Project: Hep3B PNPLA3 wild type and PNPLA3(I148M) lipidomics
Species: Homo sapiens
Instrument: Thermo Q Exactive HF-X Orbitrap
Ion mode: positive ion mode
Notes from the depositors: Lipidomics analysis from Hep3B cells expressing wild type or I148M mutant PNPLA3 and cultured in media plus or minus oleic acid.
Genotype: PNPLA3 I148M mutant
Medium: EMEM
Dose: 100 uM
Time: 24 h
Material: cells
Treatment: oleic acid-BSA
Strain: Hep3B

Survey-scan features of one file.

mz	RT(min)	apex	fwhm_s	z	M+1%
239.7148	21.55	2.1e6	5	-	-
239.7224	21.55	2.1e6	5	-	-
239.9658	21.55	1.3e6	5	-	-
681.5957	21.55	8.4e5	24	-	-
950.2657	21.56	4.3e6	5	-	-
1878.6702	21.56	2.2e6	4	1	100
208.2976	21.56	1.3e6	4	-	-
302.7938	21.56	8.0e5	11	-	-
615.4867	21.56	7.3e5	17	-	-
577.5185	21.58	8.1e6	10	1	39
924.5974	21.58	3.6e6	7	-	-
233.2183	21.58	1.6e6	6	-	-
205.4072	21.58	1.1e6	3	-	-
302.7884	21.58	1.1e6	5	-	-
205.5189	21.58	9.5e5	3	-	-
953.7928	21.59	6.9e6	7	1	70
665.6545	21.59	4.5e6	58	-	-
687.6299	21.59	4.0e6	15	1	29
770.6814	21.59	2.8e6	5	-	-
975.9113	21.59	2.6e6	6	-	-
1852.6529	21.59	2.0e6	4	1	128
967.8789	21.59	1.8e6	25	-	-
233.2114	21.59	1.8e6	7	-	-
556.4415	21.59	1.7e6	30	-	-
934.3933	21.59	1.3e6	3	-	-
233.4621	21.59	1.3e6	6	-	-
384.3255	21.59	1.2e6	26	-	-
915.8373	21.59	1.1e6	4	-	-
205.2958	21.59	9.3e5	3	-	-
701.6544	21.59	9.2e5	12	-	-
290.2686	21.59	8.1e5	8	-	-
679.6344	21.59	7.0e5	7	-	-
672.5261	21.61	6.4e5	8	-	-
956.8636	21.62	6.8e6	4	1	76
942.2570	21.62	2.4e6	6	-	-
1826.6364	21.62	1.7e6	4	-	-
226.7140	21.62	1.0e6	5	-	-
231.0930	21.62	9.2e5	6	-	-
914.8833	21.64	3.4e6	5	-	-
1827.6394	21.64	3.1e6	4	1	62
899.9094	21.64	2.2e6	4	-	-
226.9585	21.64	1.1e6	5	-	-
707.6053	21.64	1.1e6	8	-	-
1048.9322	21.64	9.5e5	7	-	-
394.3523	21.64	9.1e5	27	-	-
226.9646	21.64	8.8e5	5	-	-
549.4866	21.64	8.6e5	8	-	-
927.7763	21.65	5.6e6	5	1	76
949.8973	21.65	2.1e6	5	-	-
1800.6234	21.65	1.4e6	4	1	138
990.8530	21.65	1.3e6	4	-	-
584.4727	21.65	1.3e6	6	-	-
1000.9077	21.65	1.1e6	8	-	-
226.7077	21.65	1.1e6	6	-	-
218.2112	21.65	9.9e5	6	-	-
852.7997	21.65	9.8e5	6	-	-
496.4202	21.65	9.5e5	6	-	-
639.5814	21.65	8.2e5	7	-	-
746.5631	21.65	7.1e5	5	-	-
666.6573	21.67	1.8e6	26	-	-
786.5981	21.67	7.1e5	5	-	-
271.1514	21.67	6.5e5	4	-	-
1036.9249	21.68	7.9e6	5	1	86
901.7627	21.68	4.4e6	4	1	55
1743.6308	21.68	4.1e6	4	-	-
746.6570	21.68	3.8e6	15	-	-
937.8636	21.68	3.4e6	4	-	-
551.5030	21.68	2.7e6	5	1	48
1022.9106	21.68	1.2e6	4	1	56
1079.9461	21.68	1.2e6	5	-	-
732.5484	21.68	8.2e5	4	-	-
246.1010	21.68	7.4e5	6	-	-
920.8628	21.70	6.3e6	5	-	-
273.1845	21.70	8.8e5	5	-	-
452.3942	21.70	8.1e5	4	-	-
256.2632	21.70	7.9e5	4	-	-
1992.9730	21.71	5.2e6	4	-	-
758.6806	21.71	3.9e6	5	1	59
663.6078	21.71	3.1e6	4	-	-
680.6338	21.71	2.9e6	5	-	-
381.3512	21.71	2.3e6	4	-	-
1352.2933	21.71	1.4e6	8	1	102
313.1429	21.71	8.9e5	4	-	-
1990.9694	21.73	6.0e6	4	-	-
1331.2273	21.73	3.1e6	4	1	100
1316.2952	21.73	2.4e6	4	-	-
1309.2520	21.74	7.6e6	4	1	84
674.6711	21.74	4.0e6	5	-	-
233.2262	21.76	7.8e6	5	1	24
273.2574	21.76	7.7e6	6	1	24
229.1950	21.76	7.7e6	7	1	22
313.2887	21.76	4.7e6	6	1	31
386.3775	21.76	2.5e6	5	-	-
219.7603	21.76	2.4e6	5	-	-
207.2106	21.76	1.9e6	5	-	-
231.2106	21.76	1.7e6	5	-	-
219.8721	21.76	1.5e6	5	-	-
219.6492	21.76	1.5e6	5	-	-
302.7904	21.76	1.3e6	10	-	-
241.1950	21.76	1.0e6	8	-	-
